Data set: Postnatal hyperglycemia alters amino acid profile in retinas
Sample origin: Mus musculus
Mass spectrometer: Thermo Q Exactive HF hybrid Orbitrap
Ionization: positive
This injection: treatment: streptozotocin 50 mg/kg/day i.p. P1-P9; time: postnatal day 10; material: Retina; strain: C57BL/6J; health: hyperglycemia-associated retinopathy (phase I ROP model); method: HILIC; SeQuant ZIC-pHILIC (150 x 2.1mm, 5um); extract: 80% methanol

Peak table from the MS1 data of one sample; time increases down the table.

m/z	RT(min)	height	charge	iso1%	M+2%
207.080	9.97	4.7e4	-	-	-
204.123	9.97	4.6e4	-	-	-
208.064	9.97	4.2e4	-	-	-
291.155	9.97	4.1e4	-	-	-
213.054	9.97	3.7e4	-	-	-
226.080	9.97	3.3e4	-	-	-
89.035	10.00	8.0e4	-	-	-
246.108	10.00	6.5e4	-	-	-
212.064	10.00	3.7e4	-	-	-
196.073	10.04	3.3e4	-	-	-
147.022	10.07	2.9e5	-	-	-
80.949	10.07	2.2e5	-	-	-
124.087	10.07	1.7e5	-	-	-
349.117	10.07	1.1e5	-	-	-
104.090	10.07	9.0e4	-	-	-
100.113	10.07	8.9e4	-	-	-
82.946	10.07	7.2e4	-	-	-
257.153	10.07	4.2e4	-	-	-
84.045	10.07	3.9e4	-	-	-
130.050	10.07	3.5e4	-	-	-
204.098	10.09	1.8e5	1	7	-
248.113	10.09	1.8e5	1	12	-
190.082	10.09	9.1e4	-	-	-
104.052	10.09	8.5e4	-	-	-
206.048	10.11	7.1e4	-	-	-
330.129	10.13	6.6e4	-	-	-
185.053	10.13	4.9e4	-	-	-
192.050	10.16	2.7e5	-	-	-
239.139	10.16	1.6e5	-	-	-
137.046	10.16	1.4e5	-	-	-
275.135	10.16	1.3e5	-	-	-
212.150	10.16	5.6e4	-	-	-
429.208	10.16	5.3e4	-	-	-
234.108	10.16	3.9e4	-	-	-
214.091	10.18	2.7e5	-	-	-
314.084	10.18	2.4e5	1	11	-
401.177	10.18	1.1e5	1	14	-
447.220	10.18	9.5e4	1	19	-
163.071	10.18	8.9e4	-	-	-
225.071	10.18	7.2e4	-	-	-
138.055	10.18	4.3e4	-	-	-
337.160	10.18	4.0e4	-	-	-
131.045	10.18	3.6e4	-	-	-
204.087	10.21	1.6e5	1	9	-
198.010	10.21	8.9e4	-	-	-
309.129	10.21	7.5e4	-	-	-
366.139	10.21	4.7e4	-	-	-
156.984	10.21	4.1e4	-	-	-
186.076	10.21	3.7e4	-	-	-
168.077	10.23	3.2e5	1	5	-
292.102	10.23	2.7e5	1	12	-
230.113	10.23	1.9e5	1	9	-
184.073	10.23	1.6e5	-	-	-
713.068	10.23	1.5e5	1	11	78
210.061	10.23	1.3e5	-	-	-
711.071	10.23	1.2e5	-	-	-
178.071	10.23	9.9e4	-	-	-
222.097	10.23	9.8e4	-	-	-
308.091	10.23	7.7e4	-	-	-
717.062	10.23	6.9e4	-	-	-
709.073	10.23	5.6e4	-	-	-
179.040	10.23	5.4e4	-	-	-
272.134	10.23	4.8e4	-	-	-
174.040	10.23	4.4e4	-	-	-
177.043	10.23	4.4e4	-	-	-
176.078	10.25	1.6e5	-	-	-
165.076	10.25	6.3e4	-	-	-
118.109	10.25	5.4e4	-	-	-
304.086	10.25	5.4e4	-	-	-
111.044	10.25	3.3e4	-	-	-
90.071	10.28	1.1e5	-	-	-
147.065	10.28	3.8e4	-	-	-
185.165	10.30	1.3e5	-	-	-
200.113	10.30	1.0e5	-	-	-
265.085	10.30	6.5e4	1	13	-
129.055	10.30	6.1e4	-	-	-
310.113	10.32	4.1e5	1	10	19
290.134	10.32	3.9e5	1	12	-
212.175	10.32	3.8e5	1	10	-
181.033	10.32	2.5e5	-	-	-
170.042	10.32	5.6e4	-	-	-
441.155	10.32	5.4e4	-	-	-
188.066	10.32	4.0e4	-	-	-
260.973	10.32	3.9e4	-	-	-
309.042	10.32	3.8e4	-	-	-
332.095	10.34	1.8e5	1	12	11
90.071	10.34	1.5e5	-	-	-
238.992	10.34	9.1e4	-	-	-
173.103	10.34	4.5e4	-	-	-
354.077	10.34	3.5e4	-	-	-
193.082	10.34	3.4e4	-	-	-
104.052	10.37	2.3e5	-	-	-
203.015	10.39	2.1e5	-	-	-
188.103	10.39	1.6e5	1	7	-
250.051	10.39	4.5e4	-	-	-
117.066	10.39	3.7e4	-	-	-
301.143	10.39	3.5e4	-	-	-
233.106	10.41	8.9e4	-	-	-
105.068	10.43	8.5e4	-	-	-
258.064	10.43	3.5e4	-	-	-
104.013	10.43	3.3e4	-	-	-
90.071	10.45	1.8e5	-	-	-
104.090	10.47	4.2e5	1	4	-
174.128	10.47	9.9e4	-	-	-
666.133	10.47	6.6e4	1	27	-
286.139	10.47	6.4e4	-	-	-
333.569	10.47	3.4e4	-	-	-
247.140	10.50	1.9e5	1	9	-
126.053	10.50	9.3e4	-	-	-
346.124	10.50	7.4e4	-	-	-
207.134	10.50	4.5e4	-	-	-
263.111	10.50	3.7e4	-	-	-
368.106	10.50	3.5e4	-	-	-
170.165	10.53	3.3e5	-	-	-
128.954	10.53	1.6e5	-	-	-
174.046	10.53	1.2e5	-	-	-
212.152	10.53	4.1e4	-	-	-
235.080	10.53	4.0e4	-	-	-
160.097	10.53	4.0e4	-	-	-
188.027	10.53	3.6e4	-	-	-
241.029	10.53	3.3e4	-	-	-
146.165	10.55	4.3e4	-	-	-
279.047	10.55	4.2e4	-	-	-
315.158	10.57	1.5e5	-	-	-
213.084	10.57	1.2e5	-	-	-
175.084	10.57	1.0e5	-	-	-
192.097	10.57	7.9e4	-	-	-
162.984	10.57	5.6e4	-	-	-
130.098	10.57	5.0e4	-	-	-
236.149	10.57	5.0e4	-	-	-
219.047	10.57	4.4e4	-	-	-
187.126	10.57	4.2e4	-	-	-
205.025	10.57	3.6e4	-	-	-
130.967	10.57	3.5e4	-	-	-
344.155	10.57	3.4e4	-	-	-
132.104	10.59	4.0e5	-	-	-
104.090	10.59	2.8e5	-	-	-
113.108	10.59	1.8e5	-	-	-
97.992	10.59	1.3e5	-	-	-
401.214	10.59	1.0e5	-	-	-
180.044	10.59	9.4e4	-	-	-
212.150	10.59	4.7e4	-	-	-
173.092	10.59	3.3e4	-	-	-
174.128	10.62	1.3e5	-	-	-
143.081	10.62	1.1e5	-	-	-
208.064	10.62	8.2e4	-	-	-
205.118	10.62	7.9e4	-	-	-
223.081	10.62	7.4e4	-	-	-
242.074	10.62	4.8e4	-	-	-
171.168	10.62	3.3e4	-	-	-
309.129	10.64	4.2e5	1	20	21
392.034	10.64	1.9e5	1	13	-
183.043	10.64	1.5e5	-	-	-
174.045	10.64	1.2e5	-	-	-
150.058	10.64	8.7e4	-	-	-
634.047	10.64	7.3e4	-	-	-
739.098	10.64	5.8e4	-	-	-
220.093	10.64	5.6e4	-	-	-
212.039	10.64	4.4e4	-	-	-
234.097	10.64	4.3e4	-	-	-
250.111	10.64	3.8e4	-	-	-
328.114	10.67	2.7e5	1	13	-
284.080	10.67	2.6e5	-	-	-
252.144	10.67	2.3e5	-	-	-
768.123	10.67	2.1e5	1	22	-
206.048	10.67	1.1e5	-	-	-
448.030	10.67	8.5e4	-	-	-
261.119	10.67	7.8e4	-	-	-
148.097	10.67	7.6e4	-	-	-
219.134	10.67	7.5e4	-	-	-
128.071	10.67	5.2e4	-	-	-
375.198	10.67	4.6e4	-	-	-
196.071	10.67	3.8e4	-	-	-
349.067	10.69	3.0e5	-	-	-
717.115	10.69	2.0e5	-	-	-
161.092	10.69	1.0e5	-	-	-
384.565	10.69	7.8e4	-	-	-
230.096	10.69	6.9e4	-	-	-
234.108	10.69	5.0e4	-	-	-
157.080	10.72	3.6e5	-	-	-
170.057	10.72	3.2e5	-	-	-
348.187	10.72	1.7e5	-	-	-
204.086	10.72	1.7e5	-	-	-
895.711	10.72	1.0e5	-	-	-
251.123	10.72	6.7e4	-	-	-
336.087	10.74	2.2e5	-	-	-
258.033	10.74	2.1e5	-	-	-
163.133	10.74	1.3e5	-	-	-
234.116	10.74	9.5e4	-	-	-
362.084	10.76	2.5e5	-	-	-
87.079	10.79	2.1e5	-	-	-
605.173	10.79	2.1e5	-	-	-
120.042	10.79	2.0e5	-	-	-
78.068	10.79	8.7e4	-	-	-
343.164	10.81	3.7e5	-	-	-
133.069	10.81	3.2e5	-	-	-
259.107	10.81	1.8e5	-	-	-
184.073	10.84	2.0e5	-	-	-
515.214	10.84	1.5e5	-	-	-
284.106	10.86	2.2e5	-	-	-
